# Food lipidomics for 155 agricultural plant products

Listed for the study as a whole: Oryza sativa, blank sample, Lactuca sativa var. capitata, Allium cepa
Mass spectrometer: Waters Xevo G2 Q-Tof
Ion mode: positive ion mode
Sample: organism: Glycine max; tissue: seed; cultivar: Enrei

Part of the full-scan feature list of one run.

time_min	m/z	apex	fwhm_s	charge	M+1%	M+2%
0.44	218.137	1.1e3	1	-	-	-
0.44	171.107	9.4e2	3	-	-	-
0.44	195.103	7.9e2	3	-	-	-
0.44	239.167	7.8e2	9	-	-	-
0.44	274.158	7.7e2	3	-	-	-
0.44	295.218	7.2e2	2	-	-	-
0.44	267.121	6.2e2	16	-	-	-
0.45	251.128	6.2e2	7	-	-	-
0.45	149.932	1.8e3	13	-	-	-
0.45	199.092	1.0e3	2	-	-	-
0.45	165.093	9.3e2	3	-	-	-
0.45	351.216	7.9e2	2	-	-	-
0.45	211.097	7.7e2	5	-	-	-
0.45	217.113	5.7e2	2	-	-	-
0.46	146.981	2.0e3	7	-	-	-
0.46	139.112	9.2e2	3	-	-	-
0.46	237.189	6.6e2	12	-	-	-
0.46	271.188	7.9e2	2	-	-	-
0.46	223.167	6.9e2	9	-	-	-
0.46	257.140	6.9e2	11	-	-	-
0.46	245.137	5.9e2	3	-	-	-
0.46	259.117	5.7e2	2	-	-	-
0.47	199.167	7.0e2	1	-	-	-
0.47	235.133	6.4e2	2	-	-	-
0.47	179.142	6.2e2	2	-	-	-
0.47	241.110	6.1e2	2	-	-	-
0.47	272.155	5.6e2	2	-	-	-
0.47	199.181	1.4e3	2	-	-	-
0.47	1069.545	1.1e3	1	-	-	-
0.47	239.131	9.6e2	4	-	-	-
0.47	225.189	9.4e2	2	-	-	-
0.47	199.134	9.0e2	1	-	-	-
0.47	181.124	7.9e2	4	-	-	-
0.47	193.123	6.9e2	4	-	-	-
0.47	195.138	1.5e3	3	-	-	-
0.47	177.056	9.8e2	6	-	-	-
0.48	213.114	1.4e3	5	-	-	-
0.48	301.174	9.3e2	3	-	-	-
0.48	239.163	8.5e2	5	-	-	-
0.48	109.103	6.7e2	2	-	-	-
0.48	276.137	6.4e2	2	-	-	-
0.48	125.059	9.7e2	1	-	-	-
0.48	229.108	7.4e2	2	-	-	-
0.48	275.197	7.2e2	2	-	-	-
0.48	229.183	6.6e2	3	-	-	-
0.48	211.171	5.6e2	4	-	-	-
0.49	229.103	9.0e2	2	-	-	-
0.49	211.167	9.0e2	3	-	-	-
0.49	255.123	8.3e2	2	-	-	-
0.49	153.093	1.2e3	1	-	-	-
0.49	283.157	8.4e2	2	-	-	-
0.49	272.188	6.2e2	6	-	-	-
0.50	113.060	1.3e3	5	-	-	-
0.50	209.119	1.1e3	3	-	-	-
0.50	288.182	8.6e2	4	-	-	-
0.50	241.142	8.2e2	2	1	22	-
0.50	199.178	1.3e3	3	-	-	-
0.50	271.185	1.3e3	1	-	-	-
0.50	171.155	7.5e2	2	-	-	-
0.50	171.144	1.3e3	3	-	-	-
0.50	264.083	1.2e3	2	-	-	-
0.50	205.085	9.4e2	2	-	-	-
0.50	269.247	8.0e2	4	-	-	-
0.50	295.147	6.4e2	2	-	-	-
0.50	169.123	6.3e2	2	-	-	-
0.50	151.115	5.6e2	2	-	-	-
0.51	190.958	1.3e3	14	-	-	-
0.51	225.113	1.0e3	4	-	-	-
0.51	199.186	8.7e2	4	-	-	-
0.51	243.122	8.1e2	4	-	-	-
0.51	193.127	8.0e2	3	-	-	-
0.51	269.169	7.6e2	3	-	-	-
0.51	272.151	7.4e2	2	-	-	-
0.51	262.169	7.3e2	1	-	-	-
0.51	211.094	7.2e2	3	-	-	-
0.51	245.141	6.9e2	2	-	-	-
0.51	225.151	6.6e2	5	-	-	-
0.51	204.119	6.4e2	2	-	-	-
0.51	171.102	1.1e3	8	-	-	-
0.51	258.116	9.0e2	2	-	-	-
0.51	179.105	6.8e2	4	-	-	-
0.52	1070.551	1.5e3	7	-	-	-
0.52	139.052	8.7e2	5	-	-	-
0.52	228.130	7.9e2	1	-	-	-
0.52	241.113	6.1e2	2	-	-	-
0.52	147.932	1.8e3	23	-	-	-
0.52	211.102	8.4e2	4	-	-	-
0.52	248.164	7.3e2	2	-	-	-
0.52	195.101	6.8e2	2	-	-	-
0.52	193.123	6.5e2	2	-	-	-
0.53	255.159	1.5e3	21	-	-	-
0.53	262.074	1.1e3	2	-	-	-
0.53	223.096	9.3e2	5	-	-	-
0.53	215.130	8.6e2	4	-	-	-
0.53	193.148	6.3e2	3	-	-	-
0.53	101.062	5.8e2	9	-	-	-
0.53	244.154	1.1e3	6	-	-	-
0.53	267.147	1.0e3	2	-	-	-
0.53	199.136	6.4e2	3	-	-	-
0.53	276.145	6.4e2	9	-	-	-
0.53	1040.537	6.3e2	3	-	-	-
0.53	318.192	1.3e3	5	-	-	-
0.53	391.281	6.6e2	2	-	-	-
0.53	301.167	6.6e2	6	-	-	-
0.53	255.195	6.0e2	4	-	-	-
0.54	213.109	8.0e2	2	-	-	-
0.54	1039.552	1.2e3	3	-	-	-
0.54	251.128	7.8e2	2	-	-	-
0.54	391.274	7.3e2	2	-	-	-
0.54	258.176	5.9e2	3	-	-	-
0.54	311.152	5.7e2	4	-	-	-
0.54	183.139	5.7e2	4	-	-	-
0.55	1069.551	2.1e3	4	-	-	-
0.55	187.133	8.0e2	2	-	-	-
0.55	228.159	6.7e2	2	-	-	-
0.55	302.203	6.2e2	2	-	-	-
0.55	261.067	1.3e3	3	-	-	-
0.55	262.165	1.1e3	3	-	-	-
0.55	211.097	9.5e2	10	-	-	-
0.55	285.176	9.2e2	3	-	-	-
0.55	197.154	7.6e2	16	-	-	-
0.55	165.095	7.1e2	6	-	-	-
0.56	205.087	1.3e3	5	-	-	-
0.56	261.064	1.0e3	3	-	-	-
0.56	171.069	6.5e2	2	-	-	-
0.56	141.095	5.7e2	3	-	-	-
0.56	237.150	5.7e2	6	-	-	-
0.56	1070.566	1.4e3	9	-	-	-
0.56	223.134	1.3e3	8	-	-	-
0.56	255.162	1.3e3	4	-	-	-
0.56	1040.550	1.0e3	7	-	-	-
0.56	195.139	8.9e2	18	1	16	-
0.56	293.171	6.7e2	2	-	-	-
0.56	125.101	6.4e2	4	-	-	-
0.56	255.123	5.9e2	2	-	-	-
0.56	249.207	2.0e3	6	-	-	-
0.56	239.128	9.3e2	1	-	-	-
0.56	139.049	8.1e2	3	-	-	-
0.56	257.150	6.9e2	2	-	-	-
0.56	237.183	5.7e2	1	-	-	-
0.57	262.072	8.6e2	2	-	-	-
0.57	271.185	7.9e2	2	-	-	-
0.57	130.162	7.0e2	2	-	-	-
0.57	157.087	1.2e3	4	-	-	-
0.57	269.252	6.5e2	2	-	-	-
0.57	251.190	6.2e2	3	-	-	-
0.58	201.113	1.1e3	24	-	-	-
0.58	225.111	1.0e3	6	-	-	-
0.58	197.115	9.1e2	2	-	-	-
0.58	243.154	6.7e2	2	-	-	-
0.58	169.121	6.5e2	5	-	-	-
0.59	262.165	9.5e2	3	-	-	-
0.59	1091.543	7.0e2	2	-	-	-
0.59	101.060	5.7e2	5	-	-	-
0.59	181.087	8.8e2	6	-	-	-
0.59	281.175	8.7e2	2	-	-	-
0.59	271.153	8.4e2	9	-	-	-
0.59	239.121	6.1e2	2	-	-	-
0.60	188.957	1.2e3	9	-	-	-
0.60	263.170	8.7e2	2	-	-	-
0.60	1071.559	5.9e2	3	-	-	-
0.60	1039.539	1.5e3	7	-	-	-
0.60	165.129	8.3e2	5	-	-	-
0.60	272.152	6.7e2	2	-	-	-
0.60	171.108	6.6e2	2	-	-	-
0.60	199.130	6.0e2	4	-	-	-
0.60	302.195	5.5e2	5	-	-	-
0.60	213.112	1.1e3	8	-	-	-
0.60	274.168	1.0e3	4	-	-	-
0.60	139.052	8.9e2	3	-	-	-
0.60	249.151	5.6e2	2	-	-	-
0.61	211.130	1.8e3	3	-	-	-
0.61	269.245	9.9e2	2	-	-	-
0.61	253.180	9.5e2	7	-	-	-
0.61	121.098	8.0e2	4	-	-	-
0.61	151.096	7.2e2	4	-	-	-
0.61	179.108	5.9e2	11	-	-	-
0.62	1069.538	1.4e3	3	-	-	-
0.62	288.173	1.2e3	2	-	-	-
0.62	187.094	8.5e2	3	-	-	-
0.62	171.132	6.9e2	3	-	-	-
0.62	181.123	6.2e2	6	-	-	-
0.63	279.158	2.1e3	6	1	26	-
0.63	171.149	1.2e3	7	-	-	-
0.63	243.123	1.1e3	4	-	-	-
0.63	195.103	7.4e2	10	-	-	-
0.63	272.188	6.2e2	3	-	-	-
0.63	228.132	5.9e2	1	-	-	-
0.63	261.160	5.7e2	3	-	-	-
0.63	279.193	5.6e2	5	-	-	-
0.63	151.101	7.7e2	2	-	-	-
0.63	302.159	6.0e2	2	-	-	-
0.64	283.151	1.1e3	3	-	-	-
0.64	274.162	9.1e2	4	-	-	-
0.64	272.147	7.1e2	2	-	-	-
0.64	229.106	6.2e2	4	-	-	-
0.64	209.118	1.1e3	1	-	-	-
0.64	269.174	8.3e2	9	-	-	-
0.64	255.122	6.9e2	4	-	-	-
0.64	165.091	6.6e2	7	-	-	-
0.65	139.050	1.2e3	4	-	-	-
0.65	243.160	6.9e2	1	-	-	-
0.65	169.123	6.3e2	5	-	-	-
0.65	1070.540	6.2e2	2	-	-	-
0.65	215.167	6.0e2	6	-	-	-
0.65	251.125	9.9e2	3	-	-	-
0.65	218.138	7.6e2	4	-	-	-
0.65	246.138	5.9e2	2	-	-	-
0.65	241.108	5.7e2	5	-	-	-
0.65	187.099	9.9e2	6	-	-	-
0.65	129.103	8.6e2	11	-	-	-
0.65	304.170	7.7e2	2	-	-	-
0.66	228.198	1.3e3	7	-	-	-
0.66	391.283	1.2e3	5	-	-	-
0.66	274.169	8.8e2	2	-	-	-
0.66	283.156	7.8e2	2	-	-	-
0.66	255.117	7.8e2	2	-	-	-
0.66	255.159	1.6e3	9	1	17	-
0.66	199.166	1.3e3	2	-	-	-
0.66	193.140	6.7e2	3	-	-	-
0.66	127.076	6.1e2	6	-	-	-
0.67	171.102	1.4e3	8	-	-	-
0.67	169.114	7.2e2	3	-	-	-
0.67	244.156	1.1e3	7	-	-	-
0.67	253.162	9.3e2	2	-	-	-
0.68	170.126	1.3e3	2	-	-	-
0.68	269.248	9.3e2	3	-	-	-
0.68	221.154	6.6e2	3	-	-	-
0.68	115.081	6.3e2	2	-	-	-
0.68	255.195	6.3e2	4	-	-	-
0.68	167.069	5.6e2	2	-	-	-
0.68	188.959	1.6e3	24	-	-	-
0.68	253.140	9.5e2	3	-	-	-
0.68	262.164	9.1e2	3	-	-	-
0.68	193.125	8.5e2	3	-	-	-
0.68	155.071	7.6e2	4	1	20	-
0.68	1039.526	6.8e2	3	1	83	-
0.68	197.117	1.7e3	2	-	-	-
0.68	253.183	7.6e2	3	-	-	-
0.68	225.152	5.9e2	6	-	-	-
0.68	287.181	5.7e2	2	-	-	-
0.69	111.081	1.0e3	4	-	-	-
0.69	185.079	7.0e2	8	-	-	-
0.69	255.129	6.9e2	3	-	-	-
0.69	165.095	6.7e2	2	-	-	-
0.69	241.142	1.4e3	4	-	-	-
0.69	265.141	7.8e2	4	-	-	-
0.69	223.136	5.7e2	4	-	-	-
0.70	229.147	1.8e3	1	-	-	-
0.70	248.149	7.3e2	2	-	-	-
0.70	181.087	5.7e2	3	-	-	-
0.70	119.092	9.6e2	2	-	-	-
0.70	197.115	8.2e2	2	-	-	-
0.71	225.111	9.7e2	4	-	-	-
0.71	269.176	8.3e2	4	-	-	-
0.71	267.146	7.8e2	1	-	-	-
0.71	179.108	6.8e2	5	-	-	-
0.71	231.159	7.4e2	5	-	-	-
0.71	237.183	7.1e2	2	-	-	-
0.71	288.184	8.2e2	4	-	-	-
0.72	274.164	9.5e2	3	-	-	-
0.72	119.088	7.6e2	2	-	-	-
0.72	217.107	7.3e2	2	-	-	-
0.72	288.292	7.1e2	5	-	-	-
0.72	111.084	6.4e2	3	-	-	-
0.72	185.117	1.3e3	4	-	-	-
0.72	201.106	8.9e2	2	-	-	-
0.72	251.185	8.1e2	2	-	-	-
0.72	197.125	6.1e2	2	-	-	-
0.72	251.129	5.7e2	2	-	-	-
0.73	229.144	1.4e3	9	-	-	-
0.73	171.149	1.2e3	3	-	-	-
0.73	201.116	1.1e3	4	-	-	-
0.73	245.146	8.4e2	2	-	-	-
0.73	244.155	1.4e3	6	-	-	-
0.73	228.199	1.4e3	3	-	-	-
0.73	318.193	7.7e2	3	-	-	-
0.73	187.132	5.7e2	5	-	-	-
0.74	288.285	5.7e2	3	-	-	-
0.74	272.150	5.7e2	3	-	-	-
0.74	229.148	7.9e2	2	-	-	-
0.74	185.081	7.0e2	4	-	-	-
0.74	295.230	6.9e2	1	-	-	-
0.74	311.297	6.9e2	2	-	-	-
0.74	269.172	1.1e3	1	-	-	-
0.74	255.123	1.1e3	2	-	-	-
0.74	269.246	8.1e2	2	-	-	-
0.74	285.168	7.8e2	4	-	-	-
0.74	151.095	7.3e2	2	-	-	-
0.74	193.124	5.8e2	3	-	-	-
0.75	190.958	1.5e3	10	-	-	-
0.75	213.113	1.4e3	7	-	-	-
0.75	276.147	8.7e2	2	-	-	-
0.75	165.092	6.2e2	8	-	-	-
0.75	255.197	5.6e2	2	-	-	-
0.75	251.164	5.5e2	4	-	-	-
0.75	253.180	1.0e3	4	-	-	-
0.75	272.145	9.8e2	6	-	-	-
0.75	139.076	9.5e2	20	-	-	-
0.75	201.113	8.7e2	2	-	-	-
0.75	199.094	6.8e2	2	-	-	-
0.76	170.129	1.8e3	21	-	-	-
0.76	274.167	8.3e2	2	-	-	-
0.76	165.096	6.0e2	2	-	-	-
0.76	253.144	9.6e2	9	-	-	-
0.76	304.176	8.5e2	13	-	-	-
0.76	195.125	8.4e2	4	-	-	-
0.76	195.102	6.9e2	6	-	-	-
0.76	283.156	6.8e2	1	-	-	-
0.76	391.290	6.5e2	3	-	-	-
0.76	130.162	5.9e2	2	-	-	-
0.77	139.051	9.8e2	6	-	-	-
0.77	211.097	7.4e2	1	-	-	-
0.77	167.071	6.3e2	3	-	-	-
0.77	121.101	5.7e2	3	-	-	-
0.77	245.140	8.9e2	4	-	-	-
0.77	197.153	7.0e2	10	-	-	-
0.77	239.162	6.7e2	2	-	-	-
0.77	199.134	6.3e2	5	-	-	-
0.78	157.083	8.4e2	1	-	-	-
0.78	313.236	7.0e2	2	-	-	-
0.78	241.139	1.2e3	3	-	-	-
0.78	141.092	1.2e3	14	-	-	-
0.79	267.150	1.0e3	2	-	-	-
0.80	251.128	8.8e2	2	-	-	-
0.80	111.077	6.5e2	2	-	-	-
0.80	285.163	5.8e2	2	-	-	-
0.80	193.125	5.6e2	2	-	-	-
0.80	209.118	1.2e3	13	-	-	-
0.80	201.114	9.0e2	2	-	-	-
0.80	237.181	8.6e2	2	-	-	-
0.80	239.166	6.4e2	2	-	-	-
0.80	239.128	1.1e3	12	-	-	-
0.80	157.088	1.0e3	1	-	-	-
0.80	197.118	8.9e2	5	-	-	-
0.80	230.135	6.3e2	3	-	-	-
0.81	271.150	7.4e2	3	-	-	-
0.81	255.198	6.6e2	2	-	-	-
0.81	302.199	9.7e2	2	-	-	-
0.81	304.173	7.2e2	2	1	34	-
0.81	179.110	6.3e2	8	-	-	-
0.81	269.173	6.2e2	3	-	-	-
0.82	228.197	1.4e3	2	-	-	-
0.82	246.169	7.7e2	2	-	-	-
0.82	267.120	1.1e3	1	-	-	-
0.82	211.099	8.6e2	2	-	-	-
0.82	199.169	8.5e2	5	-	-	-
0.82	199.098	7.5e2	6	-	-	-
0.82	313.239	6.7e2	4	-	-	-
0.82	267.163	5.8e2	3	-	-	-
0.83	193.120	6.5e2	3	-	-	-
0.83	309.205	6.4e2	3	-	-	-
0.83	269.248	9.2e2	2	-	-	-
0.83	283.152	8.8e2	4	-	-	-
0.83	239.162	7.6e2	3	-	-	-
0.83	129.090	7.2e2	1	-	-	-
0.83	285.192	7.0e2	1	-	-	-
0.83	171.107	6.5e2	2	-	-	-
0.83	241.182	6.3e2	3	-	-	-
0.84	171.100	1.5e3	3	-	-	-
0.84	253.177	7.7e2	4	-	-	-
0.84	201.109	7.0e2	2	-	-	-
0.84	243.124	6.2e2	4	-	-	-
0.84	311.183	7.6e2	2	-	-	-
0.84	129.103	1.2e3	3	-	-	-
0.84	239.130	1.2e3	3	-	-	-
0.84	111.084	7.5e2	2	-	-	-
0.85	195.139	1.0e3	4	-	-	-
0.85	257.136	8.8e2	3	-	-	-
0.85	241.141	8.4e2	3	-	-	-
0.85	225.111	1.2e3	3	-	-	-
0.85	246.172	1.1e3	2	-	-	-
0.85	225.147	8.6e2	3	-	-	-
0.85	269.175	7.8e2	4	-	-	-
0.85	251.187	6.7e2	2	-	-	-
0.86	255.193	1.2e3	1	-	-	-
0.86	211.095	1.2e3	2	-	-	-
0.86	197.119	1.1e3	5	-	-	-
0.86	260.150	1.1e3	3	-	-	-
0.86	274.166	1.0e3	3	-	-	-
0.86	239.126	9.4e2	3	-	-	-
0.86	267.125	7.4e2	3	-	-	-
0.87	123.081	1.6e3	9	-	-	-
0.87	207.160	7.2e2	3	-	-	-
0.87	181.088	7.1e2	3	-	-	-
0.87	255.200	5.9e2	3	-	-	-
0.87	269.245	1.1e3	2	-	-	-
0.87	185.084	6.8e2	2	-	-	-
0.87	271.151	6.4e2	1	-	-	-
0.87	311.298	5.8e2	1	-	-	-
0.87	288.180	1.3e3	15	-	-	-
0.87	167.109	1.1e3	2	-	-	-
0.88	225.115	1.1e3	1	-	-	-
0.88	119.090	9.4e2	6	-	-	-
0.88	262.166	7.9e2	3	-	-	-
0.88	215.128	7.3e2	11	-	-	-
0.88	228.197	1.7e3	4	-	-	-
0.88	229.143	1.6e3	13	-	-	-
0.88	246.171	1.0e3	4	-	-	-
0.88	199.169	8.4e2	2	-	-	-
